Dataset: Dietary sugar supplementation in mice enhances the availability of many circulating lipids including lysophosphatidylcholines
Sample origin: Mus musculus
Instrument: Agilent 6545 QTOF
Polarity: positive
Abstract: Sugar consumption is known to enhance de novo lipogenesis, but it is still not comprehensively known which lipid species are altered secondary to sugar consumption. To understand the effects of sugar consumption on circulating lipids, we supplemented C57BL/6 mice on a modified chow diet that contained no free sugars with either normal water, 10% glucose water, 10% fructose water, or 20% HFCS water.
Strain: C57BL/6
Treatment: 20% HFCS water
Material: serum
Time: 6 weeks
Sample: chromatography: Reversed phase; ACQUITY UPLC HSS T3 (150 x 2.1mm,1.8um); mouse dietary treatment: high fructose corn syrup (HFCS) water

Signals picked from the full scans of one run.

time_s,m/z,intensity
742,665.4,6.8e3
742,659.3,6.6e3
742,1263.6,3.1e3
745,290.3,3.6e3
747,640.5,5.0e3
752,540.4,6.5e3
758,596.5,4.1e3
761,312.3,4.5e4
762,334.3,1.1e4
762,304.3,4.2e3
763,282.3,1.1e4
765,338.3,2.1e5
766,360.3,7.0e4
766,619.6,4.4e3
767,697.7,1.3e4
769,268.3,3.4e3
770,675.7,8.7e5
770,226.2,4.2e3
770,290.3,4.0e3
770,303.3,3.8e3
770,296.3,2.9e3
770,552.5,2.7e3
770,338.3,1.4e6
770,321.3,1.9e4
770,212.2,4.1e3
770,254.2,3.9e3
770,170.2,3.9e3
770,382.4,3.6e3
771,198.2,4.3e3
771,240.2,3.8e3
771,156.1,3.7e3
771,184.2,3.5e3
793,360.3,8.0e3
793,338.3,3.0e5
793,675.7,9.3e4
793,321.3,3.8e3
794,697.7,3.1e3
797,642.4,3.9e3
797,712.5,2.8e3
807,441.3,2.8e3
851,801.6,2.1e4
851,806.5,3.0e3
852,822.5,1.0e4
866,701.6,3.5e3
876,804.6,6.7e3
889,340.4,9.9e4
889,679.7,1.3e4
890,705.7,5.0e3
890,366.4,2.6e4
894,568.5,3.9e3
897,522.5,3.4e3
897,429.4,4.4e3
898,780.6,4.7e3
898,740.5,3.2e3
910,366.4,4.9e3
911,756.6,8.8e3
916,780.6,4.1e4
916,802.5,5.3e3
917,806.6,6.4e3
932,782.6,5.5e3
943,756.6,4.1e3
944,725.6,1.2e4
945,806.6,8.3e5
945,703.6,6.3e4
948,806.6,1.8e6
948,1612.1,3.4e4
949,1634.1,5.1e3
949,1231.8,4.5e3
949,1232.3,3.4e3
951,829.1,4.5e3
952,828.6,1.0e5
952,844.5,4.8e3
953,896.5,4.7e3
955,832.6,1.1e5
959,832.6,2.0e5
959,854.6,3.0e4
965,628.5,1.4e4
965,729.6,3.9e3
966,732.6,6.8e4
966,909.6,2.0e4
967,974.7,3.9e3
967,904.6,1.0e5
967,627.5,8.1e4
967,887.6,5.2e4
968,786.6,2.8e3
968,783.6,8.6e5
970,805.6,1.2e4
970,764.5,3.7e3
971,782.6,1.8e6
971,1564.1,3.4e4
972,805.6,2.4e4
973,804.6,6.4e4
973,805.1,2.8e3
974,820.5,3.0e3
975,872.5,2.8e3
977,830.6,1.4e4
979,759.6,4.5e5
979,808.6,2.4e5
979,722.6,4.4e3
980,761.6,1.4e4
980,700.6,6.1e3
981,1566.2,3.8e3
982,700.6,7.7e3
982,758.6,1.7e6
982,1540.1,4.4e3
983,1516.1,2.6e4
983,1538.1,5.5e3
983,1159.8,4.1e3
985,781.1,3.9e3
986,848.5,4.4e3
987,796.5,3.8e3
990,784.6,2.0e5
992,821.6,3.0e3
994,820.6,7.4e3
994,740.5,6.7e3
994,790.6,3.2e3
994,780.6,1.0e5
994,822.5,4.5e3
994,805.6,4.0e3
995,784.6,9.6e5
995,806.6,2.2e5
995,782.6,6.9e4
995,804.6,7.3e3
996,889.6,8.9e3
996,651.6,2.0e4
996,597.5,1.7e4
996,748.6,4.0e3
997,369.4,2.3e4
997,911.6,1.9e4
997,629.6,1.6e4
997,906.6,1.4e4
997,832.6,6.7e3
997,677.6,6.6e3
997,370.4,5.9e3
997,816.6,3.9e3
997,684.6,3.7e3
997,828.6,2.8e3
997,368.4,1.3e4
998,808.6,3.2e5
998,834.6,8.4e3
998,796.6,4.0e3
999,830.6,4.4e4
999,766.5,1.2e4
999,792.6,3.0e4
999,429.4,7.9e3
999,814.6,5.5e3
1001,784.6,6.2e5
1002,746.6,4.1e3
1003,874.6,3.9e3
1007,818.6,5.4e3
1008,766.6,2.8e3
1010,748.5,1.2e4
1010,770.5,4.7e3
1011,796.6,3.3e3
1012,832.6,6.5e3
1013,810.6,3.2e4
1019,774.5,3.4e3
1020,629.6,9.6e3
1020,911.6,6.8e3
1020,906.6,5.4e3
1020,889.6,3.9e3
1023,282.3,3.1e4
1023,772.6,2.4e4
1023,758.6,1.6e4
1023,256.3,5.5e3
1023,750.5,3.5e3
1023,768.6,3.3e4
1023,1194.8,3.8e3
1024,773.6,8.9e3
1024,283.3,5.3e3
1024,429.4,3.0e3
1025,280.3,3.1e3
1025,834.6,1.2e6
1025,807.6,5.0e3
1026,784.6,1.3e5
1026,856.6,9.0e4
1026,872.6,2.8e3
1027,834.6,1.4e6
1028,794.6,3.3e4
1028,1668.2,3.2e3
1028,385.3,3.0e3
1029,731.6,1.4e4
1031,860.6,4.4e3
1032,734.6,3.7e4
1032,924.6,3.4e3
1032,724.5,3.4e3
1033,761.6,7.6e3
1034,756.6,3.5e3
1035,761.6,7.9e4
1038,798.5,4.2e3
1039,760.6,1.4e6
1039,782.6,1.1e5
1040,850.6,5.2e3
1040,771.6,3.3e3
1040,783.1,5.4e3
1040,1162.4,3.5e3
1041,760.6,1.7e6
1041,1542.1,7.4e3
1041,1162.9,5.1e3
1041,772.1,3.1e3
1041,1520.2,2.5e4
1046,832.6,3.0e4
1046,810.6,7.0e5
1046,807.6,2.9e3
1047,1570.2,6.8e3
1048,788.6,1.4e4
1048,832.6,4.5e4
1048,1620.2,4.2e3
1049,810.6,8.8e5
1051,1482.9,7.6e3
1051,1504.9,3.5e3
1052,836.6,1.6e4
1053,445.4,3.6e3
1055,788.6,2.9e4
1058,750.6,5.1e3
1059,728.6,6.2e3
1060,786.6,1.0e6
1060,1572.2,5.8e3
1060,1201.9,3.0e3
1060,1594.2,2.9e3
1061,808.6,8.8e4
1061,809.1,4.3e3
1061,824.6,3.8e3
1063,876.6,5.4e3
1066,768.6,4.2e3
1068,893.6,2.8e3
1071,605.3,6.9e4
1076,761.6,2.8e3
1077,836.6,5.5e3
1078,902.6,3.0e3
1079,812.6,1.5e5
1080,834.6,2.9e4
1083,798.5,5.5e3
1084,776.6,1.5e4
1089,746.6,3.1e3
1094,778.6,7.5e3
1094,800.6,2.9e3
1101,638.7,3.3e3
1102,624.6,7.6e3
1102,537.5,4.6e3
1103,752.6,5.0e3
1107,788.6,1.2e4
1109,788.6,7.2e4
1112,878.6,3.1e3
1113,529.5,2.8e3
1113,788.6,1.9e5
1113,810.6,3.8e4
1113,811.6,1.6e4
1115,833.7,2.8e3
1119,374.4,2.7e3
1131,750.6,8.5e5
1131,764.6,4.9e5
1131,663.5,2.5e5
1131,680.5,5.8e4
1131,685.4,4.4e4
1131,778.6,3.9e4
1131,1347.9,1.5e4
1131,1342.9,1.2e4
1131,707.5,9.7e3
1131,736.5,8.1e3
1131,701.4,3.7e3
1148,641.5,5.9e3
1148,804.6,4.3e3
1149,512.4,8.2e3
1159,806.6,2.9e3
1163,813.7,1.2e4
1166,813.7,2.3e4
1166,835.7,8.6e3
1169,565.6,4.4e3
1170,652.7,6.0e3
1170,666.7,3.1e3
1183,832.7,3.6e4
1184,810.7,1.5e4
1185,832.7,5.1e4
1188,806.7,1.8e4
1188,784.7,6.3e3
1189,617.5,7.0e3
1189,612.6,3.0e3
1190,617.5,7.7e3
1195,643.5,1.7e4
1196,638.6,1.1e4
1200,569.4,1.5e4
1200,548.5,5.3e5
1200,475.4,8.5e4
1200,419.4,3.0e4
1200,402.4,8.9e3
1200,163.1,7.8e3
1200,219.2,4.1e3
1200,553.5,2.1e4
1200,531.5,6.6e3
1201,570.4,4.9e3
1214,798.7,2.9e3
1214,820.7,1.0e4
1223,529.5,1.0e4
1239,834.7,1.6e4
1239,812.7,4.7e3
1246,758.2,9.7e3
1246,760.2,5.2e3
1249,670.6,1.6e4
1249,735.7,5.8e3
1250,648.6,9.5e3
1250,630.6,3.1e3
1252,644.6,3.9e3
1266,792.6,1.6e4
1266,806.6,8.5e3
1275,658.6,3.2e3
1282,647.5,4.8e4
1289,832.2,2.0e4
1290,859.3,3.9e3
1297,672.6,5.9e3
1298,650.6,3.8e3
1298,673.6,3.1e3
1313,735.6,3.0e3
1324,906.3,6.4e3
1325,711.6,4.9e3
1338,735.6,3.7e3
1339,812.7,8.1e3
1339,817.6,7.7e3
1339,882.7,2.7e3
1341,774.7,2.9e3
1351,750.7,5.3e3
1363,968.8,1.0e4
1364,973.7,5.5e3
1366,918.8,4.6e3
1368,752.7,2.8e3
1372,968.8,5.9e3
1373,994.8,2.2e4
1373,999.7,6.9e3
1373,1064.9,3.1e3
1375,944.8,9.5e3
1375,949.7,3.7e3
1380,899.7,4.8e3
1380,965.8,2.7e3
1383,970.8,1.7e4
1383,844.7,4.6e3
1384,975.7,4.7e3
1384,1040.9,3.0e3
1385,894.8,2.0e4
1385,964.8,4.6e3
1388,990.9,1.9e4
1388,925.7,1.6e4
1388,1004.9,5.9e3
1389,920.8,1.1e5
1390,946.8,4.8e4
1392,1016.9,7.3e3
1392,951.7,7.8e3
1394,870.8,1.1e4
1394,940.8,3.9e3
1394,875.7,2.9e3
1399,980.9,2.9e3
1400,820.7,3.0e4
1400,901.7,6.0e3
1400,993.9,5.3e3
1400,825.7,3.2e3
1400,904.8,3.1e3
1400,924.8,1.1e4
1400,890.8,1.0e4
1401,896.8,7.8e4
1401,966.9,1.2e4
1401,980.9,3.7e3
1402,972.8,1.8e4
1402,930.9,1.1e4
1402,993.9,8.3e3
1402,846.8,1.6e5
1402,916.8,4.1e4
1402,851.7,9.3e3
1405,877.7,1.4e4
1405,969.9,4.8e3
1405,872.8,2.6e5
1405,942.9,5.5e4
1405,956.9,1.5e4
1408,948.8,3.0e5
1408,927.7,1.6e4
1408,910.8,2.9e3
1409,922.8,4.8e5
1409,992.9,8.4e4
1409,1006.9,2.1e4
1410,948.8,3.3e5
1410,1018.9,4.2e4
1410,1032.9,1.1e4
1411,953.8,1.1e4
1411,975.8,5.3e3
1412,834.8,4.0e3
1414,860.8,7.3e3
1416,886.8,3.3e3
1417,929.8,1.1e4
1417,903.7,9.4e3
1417,1008.9,8.2e3
1417,952.8,3.6e3
1417,968.9,2.7e4
1417,982.9,6.8e3
1418,898.8,1.5e5
1418,994.9,2.9e4
1418,924.8,2.0e5
1420,822.8,4.8e4
1420,853.7,1.1e4
1420,906.8,3.8e3
1420,892.8,1.4e4
1421,848.8,6.7e5
1421,918.9,2.2e5
